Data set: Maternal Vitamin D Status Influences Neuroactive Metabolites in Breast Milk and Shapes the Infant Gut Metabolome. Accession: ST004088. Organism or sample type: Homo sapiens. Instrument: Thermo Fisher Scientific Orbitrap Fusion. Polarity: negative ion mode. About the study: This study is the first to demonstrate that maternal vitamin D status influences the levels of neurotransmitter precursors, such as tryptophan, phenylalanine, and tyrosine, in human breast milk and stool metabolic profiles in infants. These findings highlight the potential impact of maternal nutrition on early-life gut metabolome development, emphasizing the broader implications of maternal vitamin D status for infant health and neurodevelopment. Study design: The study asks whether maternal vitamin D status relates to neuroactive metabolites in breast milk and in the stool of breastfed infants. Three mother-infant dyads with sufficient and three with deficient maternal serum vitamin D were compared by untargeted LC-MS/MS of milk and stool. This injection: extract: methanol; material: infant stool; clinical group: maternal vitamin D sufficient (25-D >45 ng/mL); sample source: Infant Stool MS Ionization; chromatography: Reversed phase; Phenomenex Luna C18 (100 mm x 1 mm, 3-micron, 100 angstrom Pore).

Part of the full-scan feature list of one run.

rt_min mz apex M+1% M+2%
38.28 202.0710 1.8e4 - -
38.33 145.0506 4.1e4 - -
38.34 112.9855 6.8e4 - -
38.34 144.0666 8.3e4 - -
38.34 174.9561 4.7e4 - -
38.34 121.0294 3.2e4 - -
38.38 112.9855 7.1e4 - -
38.38 131.0713 5.9e4 - -
38.42 112.9855 7.3e4 - -
38.42 121.0294 3.5e4 - -
38.43 117.0556 2.6e4 - -
38.44 129.0557 8.6e4 - -
38.44 145.0506 4.6e4 - -
38.45 146.9386 8.9e4 - -
38.46 117.0192 8.3e4 - -
38.47 144.9918 2.3e4 - -
38.49 202.0839 1.9e4 - -
38.51 144.0666 8.5e4 - -
38.52 145.0506 4.9e4 9 -
38.52 121.0294 3.5e4 - -
38.55 129.0557 8.6e4 - -
38.56 112.9855 7.3e4 - -
38.60 121.0294 3.4e4 - -
38.63 115.0400 2.0e4 - -
38.63 145.0506 4.4e4 - -
38.64 131.0713 5.7e4 - -
38.71 112.9855 7.2e4 - -
38.72 129.0557 9.5e4 - -
38.73 146.9386 8.3e4 - -
38.74 144.0666 8.2e4 - -
38.74 121.0294 3.3e4 - -
38.77 121.0294 3.4e4 - -
38.78 129.0557 8.3e4 - -
38.78 112.9855 7.7e4 - -
38.79 145.0506 4.7e4 - -
38.79 144.9918 2.4e4 - -
38.80 121.0294 3.1e4 - -
38.82 145.0506 4.4e4 - -
38.84 145.9307 1.2e5 - -
38.84 174.9561 5.5e4 - -
38.86 116.9284 1.2e5 - -
38.86 129.0557 8.9e4 - -
38.87 112.9855 9.1e4 - -
38.89 146.9386 8.1e4 4 -
38.90 117.0556 2.6e4 - -
38.91 145.0506 4.5e4 - -
38.91 121.0294 3.4e4 - -
38.92 129.0557 9.0e4 - -
38.93 112.9855 1.1e5 - -
38.96 129.0557 8.3e4 - -
38.98 117.0192 7.5e4 - -
39.00 112.9855 1.2e5 3 -
39.01 117.0556 2.4e4 - -
39.02 121.0294 3.5e4 - -
39.03 129.0557 8.7e4 - -
39.05 131.0713 5.8e4 - -
39.05 145.0506 4.2e4 - -
39.06 112.9855 1.2e5 - -
39.06 202.0716 1.9e4 - -
39.08 116.9284 1.3e5 - -
39.08 117.0556 2.8e4 - -
39.09 112.9855 1.0e5 - -
39.11 129.0557 8.6e4 - -
39.12 117.0192 7.0e4 - -
39.14 116.9284 1.2e5 - -
39.15 145.0506 4.2e4 - -
39.16 121.0294 3.4e4 - -
39.18 129.0557 8.9e4 - -
39.18 116.9285 1.1e5 - -
39.20 146.9386 8.3e4 - -
39.20 144.0666 7.9e4 - -
39.20 117.0192 7.8e4 - -
39.20 116.0352 2.1e4 - -
39.21 174.9561 5.6e4 - -
39.21 121.0294 3.6e4 - -
39.24 112.9855 7.2e4 - -
39.24 202.0712 2.0e4 - -
39.25 121.0294 3.8e4 - -
39.26 129.0557 8.9e4 - -
39.26 131.0713 5.9e4 - -
39.26 145.0506 3.9e4 - -
39.27 112.9855 6.4e4 - -
39.28 116.9284 1.2e5 - -
39.29 121.0294 4.0e4 - -
39.29 116.0352 2.1e4 - -
39.29 117.0556 2.5e4 - -
39.34 144.0666 7.9e4 - -
39.38 144.0666 8.4e4 - -
39.41 145.0506 4.5e4 - -
39.42 145.9307 1.1e5 - -
39.46 145.9307 1.1e5 - -
39.47 116.9284 1.2e5 - -
